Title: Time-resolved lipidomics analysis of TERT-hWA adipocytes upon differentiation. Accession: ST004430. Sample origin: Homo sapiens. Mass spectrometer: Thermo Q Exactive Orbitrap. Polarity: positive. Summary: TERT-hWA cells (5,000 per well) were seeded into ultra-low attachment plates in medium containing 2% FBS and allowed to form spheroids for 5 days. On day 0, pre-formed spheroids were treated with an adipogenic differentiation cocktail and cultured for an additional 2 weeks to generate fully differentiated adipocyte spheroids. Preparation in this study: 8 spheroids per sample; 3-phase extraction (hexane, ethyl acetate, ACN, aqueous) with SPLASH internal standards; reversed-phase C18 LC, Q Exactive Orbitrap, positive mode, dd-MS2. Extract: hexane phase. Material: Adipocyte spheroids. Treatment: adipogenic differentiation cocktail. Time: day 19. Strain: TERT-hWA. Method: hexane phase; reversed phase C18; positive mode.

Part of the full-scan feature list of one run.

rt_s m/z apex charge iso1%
1146 909.6692 1.9e5 - -
1146 274.1712 8.7e4 - -
1146 499.9053 5.9e4 - -
1146 303.2895 5.6e4 - -
1146 332.9993 4.7e4 - -
1149 987.6829 1.6e5 - -
1149 1055.6724 1.5e5 - -
1149 560.4232 1.1e5 - -
1149 253.2164 8.8e4 - -
1149 263.0815 6.4e4 - -
1149 434.7810 5.4e4 - -
1152 526.8648 8.9e4 - -
1154 1019.6213 2.1e5 1 65
1154 306.2427 1.0e5 - -
1154 377.3266 8.5e4 - -
1157 1097.6479 2.2e5 1 60
1157 1165.6331 1.7e5 - -
1157 891.7822 1.4e5 - -
1157 513.4196 1.1e5 - -
1157 256.1756 9.8e4 - -
1157 308.2071 7.4e4 - -
1157 276.1193 7.0e4 - -
1157 615.4890 6.3e4 - -
1157 293.2103 5.4e4 - -
1160 328.3576 1.4e5 - -
1160 422.2907 8.4e4 - -
1160 541.4502 6.9e4 - -
1162 291.2532 2.2e5 - -
1162 313.3661 1.7e5 - -
1162 577.5194 1.5e5 - -
1162 332.3312 9.7e4 - -
1162 328.2483 8.1e4 - -
1162 261.2424 7.1e4 - -
1162 285.2060 6.4e4 - -
1162 352.2329 4.4e4 - -
1165 700.6302 2.2e5 - -
1165 858.7559 2.2e5 1 65
1165 439.3829 1.5e5 - -
1165 385.7755 1.2e5 - -
1165 583.3779 1.1e5 - -
1165 355.2888 8.0e4 - -
1165 368.2646 7.2e4 - -
1165 258.1698 7.1e4 - -
1165 265.1647 5.6e4 - -
1168 857.6374 2.3e5 - -
1168 351.5776 1.1e5 - -
1168 352.3061 9.8e4 - -
1168 283.1902 7.6e4 - -
1168 283.1749 6.5e4 - -
1168 272.2223 6.1e4 - -
1171 837.7692 2.3e5 - -
1171 846.6868 1.6e5 - -
1171 582.5107 7.9e4 - -
1171 381.3400 6.3e4 - -
1171 252.1808 5.7e4 - -
1173 495.4400 9.2e4 - -
1173 271.2269 6.2e4 - -
1173 319.2839 5.5e4 - -
1176 852.7978 2.2e5 - -
1176 875.7141 1.4e5 1 54
1176 560.4231 9.9e4 - -
1176 446.8878 6.7e4 - -
1176 594.6035 6.5e4 - -
1176 268.1755 5.9e4 - -
1176 283.2263 5.4e4 - -
1179 916.8309 1.1e5 1 85
1179 651.8680 7.5e4 - -
1179 362.7592 5.7e4 - -
1179 964.7813 5.1e4 - -
1181 881.6987 9.1e4 - -
1181 380.2796 8.1e4 - -
1181 1189.9561 5.5e4 - -
1184 943.7158 1.7e5 - -
1184 760.8230 1.4e5 - -
1184 490.8695 1.4e5 - -
1184 818.7798 6.2e4 - -
1184 331.2228 5.5e4 - -
1184 499.9046 5.4e4 - -
1187 358.2012 2.2e5 1 32
1187 823.6809 1.7e5 - -
1187 798.6684 1.5e5 - -
1187 412.8534 1.3e5 - -
1187 770.8515 1.2e5 - -
1187 950.8154 1.1e5 1 63
1187 257.1361 9.4e4 - -
1187 313.1618 6.1e4 - -
1187 310.9130 5.8e4 - -
1187 283.1902 5.6e4 - -
1187 301.1619 5.2e4 - -
1187 308.2071 4.5e4 - -
1189 410.8564 2.0e5 - -
1189 583.8787 1.6e5 - -
1189 546.8314 1.4e5 - -
1189 437.8755 1.4e5 - -
1189 641.8386 7.8e4 - -
1189 567.3220 7.0e4 - -
1189 276.8785 6.6e4 - -
1189 709.8269 6.0e4 - -
1189 427.8468 5.9e4 - -
1189 372.1361 5.7e4 - -
1189 813.6400 5.7e4 - -
1189 752.7920 5.6e4 - -
1189 974.8083 5.4e4 - -
1192 478.8440 1.7e5 - -
1192 393.2977 1.6e5 - -
1192 614.8192 1.2e5 - -
1192 685.4370 1.0e5 - -
1192 336.1287 9.3e4 - -
1192 573.8506 8.9e4 - -
1192 332.2794 8.2e4 - -
1192 261.1101 7.6e4 - -
1192 286.9073 7.5e4 - -
1192 684.8042 6.5e4 - -
1192 338.2689 5.8e4 - -
1195 441.2979 1.5e5 - -
1195 480.8412 1.1e5 - -
1195 317.1150 1.1e5 - -
1195 917.6998 1.1e5 - -
1195 351.0994 1.1e5 - -
1195 682.8074 1.0e5 - -
1195 587.5487 9.9e4 - -
1195 616.8155 9.5e4 - -
1195 363.9300 7.4e4 - -
1195 272.9412 5.9e4 - -
1197 429.2405 2.3e5 1 30
1197 354.8945 1.9e5 - -
1197 342.8688 1.6e5 - -
1197 505.8632 1.1e5 - -
1197 708.5114 1.1e5 1 43
1197 559.5177 1.1e5 - -
1197 548.8287 1.1e5 - -
1197 416.3736 1.0e5 - -
1197 824.6813 8.5e4 - -
1197 838.8387 8.3e4 - -
1197 431.9175 8.0e4 - -
1197 422.3264 7.5e4 - -
1197 771.6496 7.0e4 - -
1197 301.9004 6.7e4 - -
1197 481.2846 6.3e4 - -
1200 576.5353 2.0e5 1 41
1200 422.8820 1.9e5 - -
1200 255.0587 1.8e5 - -
1200 447.9041 1.8e5 - -
1200 553.4600 1.3e5 - -
1200 374.0631 1.1e5 - -
1200 369.8877 1.1e5 - -
1200 344.8658 1.0e5 - -
1200 269.1362 7.7e4 - -
1200 414.1830 7.4e4 - -
1200 348.9903 7.3e4 - -
1200 469.3294 7.1e4 - -
1200 350.9872 6.9e4 - -
1200 384.2077 6.5e4 - -
1200 299.1466 6.2e4 - -
1200 271.1154 6.2e4 - -
1203 515.8919 1.3e5 - -
1203 372.0661 1.0e5 - -
1203 284.9934 7.7e4 - -
1203 264.9283 7.3e4 - -
1203 450.3579 6.6e4 - -
1203 408.9166 6.0e4 - -
1203 719.8548 5.9e4 - -
1203 270.9778 5.7e4 - -
1203 478.1781 5.2e4 - -
1203 303.2893 5.2e4 - -
1203 356.3888 4.8e4 - -
1205 945.7319 2.4e5 1 75
1205 379.9166 2.1e5 - -
1205 952.8310 1.3e5 1 71
1205 274.8814 9.6e4 - -
1205 626.8441 9.5e4 - -
1205 828.8083 9.2e4 - -
1205 750.7944 8.0e4 - -
1205 378.9003 7.7e4 - -
1205 366.2639 6.7e4 - -
1205 251.1639 5.5e4 - -
1205 304.2999 4.8e4 - -
1208 874.6974 2.4e5 1 65
1208 916.8330 2.2e5 1 54
1208 874.7149 1.6e5 - -
1208 787.6789 1.0e5 - -
1208 937.6997 8.4e4 - -
1208 261.1311 7.9e4 - -
1208 274.1710 7.9e4 - -
1208 352.2479 7.6e4 - -
1208 990.8713 6.7e4 - -
1211 930.8484 2.3e5 1 66
1211 886.7857 2.2e5 1 63
1211 363.2524 9.5e4 - -
1211 1015.7139 7.4e4 - -
1211 251.1276 7.0e4 - -
1211 470.2458 5.8e4 - -
1211 497.4244 5.7e4 - -
1211 268.1755 5.0e4 - -
1213 351.3301 9.3e4 - -
1213 541.4504 5.1e4 - -
1216 309.2274 1.6e5 - -
1216 853.8096 1.3e5 - -
1216 278.1316 4.7e4 - -
1219 979.6670 2.2e5 1 62
1219 952.8135 2.1e5 1 80
1219 314.2691 1.9e5 - -
1219 834.5428 1.2e5 - -
1219 1006.6896 9.8e4 - -
1219 1115.6478 8.4e4 - -
1219 272.2583 7.2e4 - -
1219 594.6019 7.1e4 - -
1219 557.4448 5.9e4 - -
1221 1125.6741 2.2e5 1 63
1221 1047.6561 2.0e5 1 78
1221 850.8846 1.8e5 - -
1221 848.5408 1.2e5 - -
1221 255.1958 9.7e4 - -
1221 1193.6642 8.6e4 - -
1221 290.2845 8.1e4 - -
1221 288.1804 6.8e4 - -
1224 857.8260 2.3e5 - -
1224 562.3664 1.8e5 1 53
1224 880.8142 1.3e5 - -
1224 273.1389 8.8e4 - -
1224 549.4102 6.3e4 - -
1224 308.2067 5.3e4 - -
1227 268.2120 2.3e5 - -
1227 324.2748 2.2e5 - -
1227 571.4617 9.1e4 - -
1227 283.2263 7.5e4 - -
1227 516.4260 7.3e4 - -
1227 422.2898 7.0e4 - -
1227 258.1698 6.2e4 - -
1227 267.2317 5.8e4 - -
1227 276.1188 5.6e4 - -
1230 326.2541 1.0e5 - -
1230 333.3000 1.0e5 - -
1230 615.4875 9.5e4 - -
1230 252.1806 7.1e4 - -
1230 381.3410 6.1e4 - -
1230 485.3589 6.0e4 - -
1232 953.6548 1.7e5 1 66
1232 1099.6614 1.7e5 1 63
1232 1021.6406 1.5e5 - -
1232 824.8643 1.2e5 - -
1232 961.8049 1.1e5 - -
1232 527.3651 7.4e4 - -
1232 862.7449 5.3e4 - -
1235 1089.6313 9.5e4 - -
1235 362.2255 8.3e4 - -
1235 283.1902 7.9e4 - -
1235 610.5408 7.6e4 - -
1235 379.2518 7.2e4 - -
1235 432.2805 5.9e4 - -
1238 326.2686 6.5e4 - -
1240 894.7583 5.5e4 - -
1240 363.3102 5.4e4 - -
1243 797.6648 1.5e5 - -
1246 584.5250 1.3e5 1 49
1248 811.7163 9.3e4 - -
1248 893.7585 7.3e4 - -
1248 694.8329 6.8e4 - -
1248 300.2169 6.5e4 - -
1251 931.7727 2.4e5 1 79
1251 812.7615 9.4e4 - -
1251 299.1467 6.3e4 - -
1251 310.9129 4.7e4 - -
1254 692.8357 2.1e5 - -
1254 883.7155 1.9e5 1 61
1254 842.6711 1.1e5 - -
1254 708.5127 8.0e4 - -
1254 372.1361 5.1e4 - -
1257 815.7102 2.1e5 1 48
1257 372.0664 8.1e4 - -
1257 838.8387 7.8e4 - -
1257 780.7450 6.9e4 - -
1257 752.7909 6.2e4 - -
1257 896.8000 5.7e4 - -
1259 358.2013 2.0e5 - -
1259 800.6833 1.9e5 - -
1259 422.3264 7.5e4 - -
1259 414.1836 6.8e4 - -
1259 427.8469 6.0e4 - -
1259 389.2541 5.6e4 - -
1262 857.7002 2.1e5 1 58
1262 851.7116 2.1e5 - -
1262 841.6684 2.0e5 - -
1262 255.0588 1.9e5 - -
1262 378.9007 8.0e4 - -
1262 358.2508 7.7e4 - -
1262 815.6534 7.0e4 - -
1262 267.1205 5.0e4 - -
1262 420.9685 4.9e4 - -
1265 429.2405 2.3e5 1 28
1265 553.4598 1.6e5 1 41
1265 685.4362 1.2e5 - -
1265 351.0993 1.1e5 - -
1265 374.0634 8.7e4 - -
1265 651.8674 8.4e4 - -
1265 348.9903 8.3e4 - -
1265 577.5393 8.0e4 - -
1265 469.3293 7.2e4 - -
1265 567.3218 6.6e4 - -
1265 818.7816 6.1e4 - -
1265 349.0602 5.8e4 - -
1265 415.2725 5.5e4 - -
1265 330.3003 5.4e4 - -
1265 293.1733 5.1e4 - -
1267 317.1150 1.2e5 - -
1267 350.9871 7.0e4 - -
1267 359.2051 6.8e4 - -
1267 402.8246 5.9e4 - -
1267 328.2480 5.8e4 - -
1267 709.8257 5.8e4 - -
1267 468.8154 5.3e4 - -
1267 495.8344 4.9e4 - -
1270 760.8230 1.4e5 - -
1270 750.7943 9.1e4 - -
1270 828.8108 8.8e4 - -
1270 431.9179 8.4e4 - -
1270 276.8785 6.8e4 - -
1270 481.2847 6.4e4 - -
1270 384.2078 6.4e4 - -
1270 400.8276 5.8e4 - -
1270 638.6566 5.8e4 - -
1270 975.7605 5.4e4 - -
1272 464.3742 1.8e5 1 32
1272 933.7888 8.1e4 - -
1272 319.2843 5.5e4 - -
1272 288.2251 4.8e4 - -
1272 402.3577 4.5e4 - -
1275 388.2543 7.8e4 - -
1275 293.2102 5.1e4 - -
1275 257.0995 5.0e4 - -
1278 322.1864 7.8e4 - -
1278 284.2218 5.5e4 - -
1278 429.3187 5.4e4 - -
1281 992.8866 2.3e5 1 48
1281 939.7138 2.2e5 - -
1281 1017.7325 2.0e5 1 63
1281 1085.7193 1.7e5 1 69
1281 966.7346 1.2e5 - -
1281 527.4355 1.2e5 - -
1281 1007.7040 1.1e5 - -
1281 1015.8522 1.0e5 - -
1281 917.8329 9.9e4 - -
1281 271.2271 8.9e4 - -
1281 1153.7046 7.5e4 - -
1281 362.7589 6.2e4 - -
1281 516.4261 6.1e4 - -
1281 492.4415 5.0e4 - -
1283 859.7716 1.3e5 1 80
1283 1076.6919 6.8e4 - -
1283 898.7826 5.3e4 - -
1286 368.4252 6.6e4 - -
1286 448.3504 5.8e4 - -
1286 422.2903 5.8e4 - -
1286 322.2222 4.2e4 - -
1289 295.2120 7.2e4 - -
1289 262.0502 5.7e4 - -
1291 850.6529 1.5e5 - -
1291 344.2279 1.2e5 - -
1291 560.4234 9.4e4 - -
1291 462.1467 8.5e4 - -
1291 288.1807 8.2e4 - -
1291 920.8279 6.7e4 - -
1291 272.2222 6.3e4 - -
1294 991.7158 2.3e5 1 63
1294 833.7597 1.9e5 - -
1294 966.8693 1.8e5 1 91
1294 940.7184 1.8e5 1 59
1294 954.8394 1.2e5 1 78
1294 989.8339 1.1e5 - -
1294 1127.6912 9.3e4 - -
1294 368.2921 5.8e4 - -
1294 267.2317 5.7e4 - -
1297 1059.7037 1.7e5 1 66
1297 916.8325 1.6e5 - -
1297 313.2739 1.5e5 - -
1297 1049.6744 9.3e4 - -
1297 981.6888 7.8e4 - -
1299 326.2686 5.1e4 - -
1299 304.3002 5.0e4 - -
1302 296.2072 1.1e5 - -
1302 400.2331 5.9e4 - -
1302 752.7904 5.1e4 - -
1302 258.1700 5.0e4 - -
1302 352.2335 4.5e4 - -
1305 300.2900 1.4e5 - -
1307 834.7918 1.5e5 - -
1307 356.3889 5.0e4 - -
1307 751.5630 4.7e4 - -
1310 824.8357 1.9e5 - -
1310 286.2379 1.1e5 - -
1310 895.7730 1.1e5 1 61
1310 887.6842 9.7e4 - -
1310 963.8192 8.1e4 - -
1310 824.8756 8.0e4 - -
1310 839.7470 7.6e4 - -
1310 274.1715 7.2e4 - -
1310 684.8040 7.1e4 - -
1310 328.2485 5.0e4 - -
1313 416.3740 8.3e4 - -
1313 965.7000 6.7e4 - -
